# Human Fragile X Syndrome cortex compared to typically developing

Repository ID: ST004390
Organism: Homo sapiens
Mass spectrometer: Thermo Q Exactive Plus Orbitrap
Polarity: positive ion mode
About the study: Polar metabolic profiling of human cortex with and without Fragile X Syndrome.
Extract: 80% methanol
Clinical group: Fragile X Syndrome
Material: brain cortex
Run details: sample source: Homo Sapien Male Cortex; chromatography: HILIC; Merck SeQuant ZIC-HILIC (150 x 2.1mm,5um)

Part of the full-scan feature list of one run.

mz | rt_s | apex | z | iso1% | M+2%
366.150 | 626 | 2.6e6 | 1 | 16 | 3
175.144 | 626 | 6.9e5 | 1 | 11 | -
203.150 | 634 | 7.1e6 | 1 | 9 | -
261.037 | 640 | 1.4e6 | 1 | 7 | -
307.083 | 647 | 1.8e6 | 2 | 21 | -
613.159 | 649 | 3.7e6 | 1 | 24 | 9
74.097 | 655 | 4.3e6 | - | - | -
118.086 | 658 | 5.8e6 | - | - | -
119.086 | 659 | 7.0e5 | - | - | -
444.031 | 663 | 1.2e6 | 1 | 13 | -
189.160 | 681 | 1.7e6 | 1 | 9 | -
118.087 | 684 | 4.9e6 | - | - | -
132.077 | 687 | 3.8e6 | - | - | -
116.071 | 690 | 1.9e6 | 1 | 6 | -
133.097 | 691 | 1.7e6 | 1 | 6 | -
670.806 | 699 | 6.7e5 | - | - | -
691.043 | 699 | 6.7e5 | - | - | -
712.606 | 700 | 8.0e5 | - | - | -
712.762 | 700 | 6.5e5 | - | - | -
691.134 | 701 | 7.2e5 | - | - | -
161.128 | 707 | 4.1e6 | - | - | -
144.102 | 707 | 2.5e6 | 1 | 8 | -
144.982 | 709 | 7.2e5 | - | - | -
161.128 | 712 | 4.8e6 | 1 | 8 | -
131.086 | 734 | 6.5e5 | - | - | -
118.086 | 738 | 5.5e6 | - | - | -
147.113 | 739 | 2.0e6 | - | - | -
118.086 | 742 | 5.5e6 | - | - | -
232.165 | 754 | 4.9e6 | 1 | 10 | -
246.181 | 755 | 2.0e6 | 1 | 12 | -
129.102 | 755 | 7.1e5 | - | - | -
147.113 | 757 | 1.7e7 | 1 | 7 | -
130.086 | 758 | 1.1e7 | 1 | 7 | -
84.081 | 758 | 5.3e6 | 1 | 6 | -
157.079 | 758 | 1.8e6 | - | - | -
322.077 | 758 | 1.4e6 | 1 | 12 | -
185.111 | 758 | 6.9e5 | - | - | -
113.108 | 760 | 2.0e6 | - | - | -
169.095 | 761 | 8.9e5 | - | - | -
74.097 | 764 | 5.0e6 | - | - | -
